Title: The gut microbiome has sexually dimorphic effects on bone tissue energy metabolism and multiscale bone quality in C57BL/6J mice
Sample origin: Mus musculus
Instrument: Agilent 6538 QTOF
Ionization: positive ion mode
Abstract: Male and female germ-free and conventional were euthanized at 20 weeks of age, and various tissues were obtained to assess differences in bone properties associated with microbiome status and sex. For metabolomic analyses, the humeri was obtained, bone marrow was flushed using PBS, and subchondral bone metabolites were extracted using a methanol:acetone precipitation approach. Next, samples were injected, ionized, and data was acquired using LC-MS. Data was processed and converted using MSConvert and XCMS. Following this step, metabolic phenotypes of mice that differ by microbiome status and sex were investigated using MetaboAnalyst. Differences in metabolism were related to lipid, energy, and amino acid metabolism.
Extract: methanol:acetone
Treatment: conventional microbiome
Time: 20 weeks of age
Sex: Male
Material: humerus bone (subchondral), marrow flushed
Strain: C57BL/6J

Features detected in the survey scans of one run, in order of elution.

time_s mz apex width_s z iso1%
733 102.123 2.1e3 18 - -
733 139.121 1.3e3 10 - -
734 1259.929 1.3e3 138 - -
734 221.874 1.1e3 11 - -
734 106.062 9.4e2 7 - -
734 100.074 8.1e2 8 - -
736 197.910 1.7e3 15 - -
736 214.838 1.0e3 16 - -
737 121.086 1.5e3 69 - -
737 246.857 1.0e3 15 - -
738 124.963 4.5e3 135 - -
738 217.097 4.0e3 15 - -
738 141.957 1.9e3 10 - -
738 162.123 1.5e3 15 - -
738 123.154 8.5e2 23 - -
740 256.902 1.2e3 38 - -
741 116.928 1.2e3 29 - -
743 161.101 1.5e3 14 - -
744 102.053 1.7e3 45 - -
744 288.918 1.5e3 67 - -
744 193.923 1.2e3 18 - -
745 141.953 2.6e3 7 - -
745 104.104 1.9e3 19 - -
745 102.127 1.9e3 11 - -
747 120.968 2.4e3 12 - -
747 157.886 7.9e2 16 - -
748 204.884 1.6e3 11 - -
748 130.084 1.3e3 30 - -
749 217.103 4.2e3 19 - -
749 166.128 1.6e3 52 - -
749 129.134 9.7e2 7 - -
749 324.886 8.4e2 12 - -
751 143.991 2.3e3 12 - -
751 262.918 1.6e3 57 - -
751 122.080 1.5e3 7 - -
751 106.062 7.7e2 18 - -
752 141.957 2.2e3 8 - -
752 156.074 8.1e2 11 - -
753 126.961 1.9e3 20 - -
753 226.152 1.2e3 25 - -
753 116.069 1.0e3 12 - -
753 289.119 9.5e2 15 - -
756 143.995 2.1e3 26 - -
756 285.276 1.7e3 14 - -
756 128.960 1.3e3 8 - -
756 132.063 1.3e3 27 - -
756 193.159 1.1e3 16 - -
759 353.263 1.4e3 56 - -
760 102.937 1.5e3 16 - -
760 213.881 1.5e3 11 - -
760 161.101 1.3e3 11 - -
760 197.910 1.1e3 35 - -
763 161.977 1.5e3 59 - -
763 114.088 9.3e2 11 - -
764 222.895 1.0e3 12 - -
764 124.160 7.5e2 18 - -
766 143.991 1.9e3 7 - -
766 285.271 1.7e3 16 - -
766 123.135 1.6e3 153 - -
766 213.886 1.2e3 19 - -
768 217.097 4.8e3 34 - -
768 134.891 1.1e3 11 - -
768 198.121 1.0e3 10 - -
770 102.123 2.5e3 14 - -
771 141.953 2.3e3 75 - -
771 106.062 1.1e3 8 - -
772 114.914 2.2e3 60 - -
774 100.932 1.5e3 14 - -
774 123.007 1.0e3 10 - -
777 120.968 2.2e3 20 - -
777 126.957 1.8e3 11 - -
777 141.933 1.2e3 15 - -
777 245.095 1.2e3 27 - -
777 128.960 1.0e3 15 - -
778 126.965 2.1e3 23 - -
778 102.127 1.9e3 57 - -
778 104.104 1.4e3 11 - -
778 110.956 9.4e2 12 - -
779 116.928 1.8e3 64 - -
779 1521.946 7.8e2 8 - -
781 102.088 1.5e3 61 - -
782 220.932 1.3e3 49 - -
782 148.093 1.0e3 18 - -
783 126.997 1.2e3 14 - -
783 213.881 1.1e3 12 - -
783 220.927 9.4e2 16 - -
785 201.883 1.0e3 15 - -
786 217.103 4.6e3 19 - -
786 126.961 1.5e3 8 - -
786 158.972 1.4e3 52 - -
786 226.152 1.1e3 20 - -
787 113.935 2.0e3 79 - -
787 160.176 1.3e3 35 - -
787 297.164 1.1e3 15 - -
789 285.276 2.1e3 26 - -
789 162.123 1.7e3 140 - -
789 265.881 8.5e2 20 - -
790 161.101 8.8e2 11 - -
792 124.012 9.2e2 18 - -
793 226.948 2.8e3 294 - -
793 231.900 2.1e3 31 - -
793 111.940 2.1e3 83 - -
793 142.945 1.2e3 22 - -
794 137.958 2.7e3 12 - -
794 141.957 1.8e3 14 - -
794 105.940 1.8e3 16 - -
794 288.918 1.4e3 75 - -
794 134.887 8.6e2 16 - -
796 138.101 8.9e3 14 - -
796 132.063 1.7e3 31 - -
796 381.291 1.3e3 10 - -
796 123.007 1.0e3 18 - -
797 245.095 1.7e3 49 - -
797 158.946 1.1e3 10 - -
797 106.062 8.6e2 11 - -
798 122.946 2.1e3 25 - -
800 118.907 1.6e3 11 - -
801 215.119 1.2e3 49 - -
802 148.110 2.7e3 26 - -
802 110.056 1.2e3 14 - -
804 220.932 1.6e3 11 - -
804 213.886 1.3e3 8 - -
804 128.960 1.0e3 14 - -
804 324.886 9.6e2 29 - -
805 126.997 1.4e3 26 - -
805 130.155 1.3e3 27 - -
805 175.118 1.1e3 10 - -
807 128.948 1.7e3 53 - -
807 166.128 1.5e3 12 - -
807 109.073 1.3e3 35 - -
807 289.119 1.2e3 11 - -
808 305.148 1.6e3 25 - -
809 174.148 2.6e3 14 - -
809 124.152 1.7e3 10 - -
809 243.936 1.5e3 78 - -
809 109.987 9.8e2 52 - -
809 267.119 7.3e2 8 - -
811 143.995 2.3e3 93 - -
811 305.154 1.6e3 40 - -
811 106.044 7.1e2 10 - -
812 1259.930 1.7e3 93 - -
812 121.086 1.3e3 16 - -
812 132.899 1.2e3 20 - -
813 126.957 2.0e3 19 - -
813 100.074 9.0e2 11 - -
815 217.097 4.4e3 37 - -
815 285.271 2.3e3 56 - -
815 204.884 1.3e3 33 - -
815 123.007 1.0e3 12 - -
816 301.134 1.8e3 31 - -
817 220.932 1.4e3 45 - -
817 160.176 1.1e3 20 - -
817 197.910 1.1e3 23 - -
819 1521.949 9.3e2 23 - -
820 161.977 1.7e3 20 - -
820 104.104 1.6e3 34 - -
820 102.053 1.5e3 65 - -
820 218.915 1.2e3 18 - -
820 267.113 1.1e3 11 - -
820 297.158 1.1e3 15 - -
820 109.099 9.4e2 10 - -
822 166.133 1.4e3 11 - -
823 114.955 1.9e3 20 - -
823 139.100 1.3e3 20 - -
823 193.159 1.0e3 8 - -
824 142.970 2.3e3 12 - -
824 142.945 1.1e3 7 - -
824 293.202 9.7e2 12 - -
827 124.152 1.4e3 52 - -
827 110.970 7.7e2 16 - -
828 137.106 3.0e3 44 - -
828 114.088 1.5e3 22 - -
828 212.140 1.4e3 40 - -
828 158.972 1.1e3 11 - -
828 123.007 8.2e2 5 - -
830 114.951 2.0e3 27 - -
830 110.056 1.2e3 10 - -
831 120.964 3.0e3 90 - -
831 102.937 1.4e3 38 - -
831 226.901 1.2e3 49 - -
831 130.084 9.7e2 18 - -
832 138.101 8.3e3 10 - -
834 116.973 1.1e3 27 - -
835 217.103 3.8e3 8 - -
835 130.155 1.8e3 18 - -
835 146.077 1.1e3 14 - -
836 132.075 1.8e3 19 - -
836 164.925 1.8e3 153 - -
836 166.128 1.5e3 16 - -
836 256.902 9.8e2 27 - -
836 425.210 9.4e2 11 - -
838 239.234 1.2e3 10 - -
838 301.140 1.1e3 15 - -
838 305.239 7.1e2 15 - -
839 105.940 1.8e3 20 - -
839 240.953 1.1e3 23 - -
841 102.127 1.7e3 29 - -
841 1521.947 8.7e2 23 - -
842 108.957 2.3e3 37 - -
842 110.945 1.7e3 7 - -
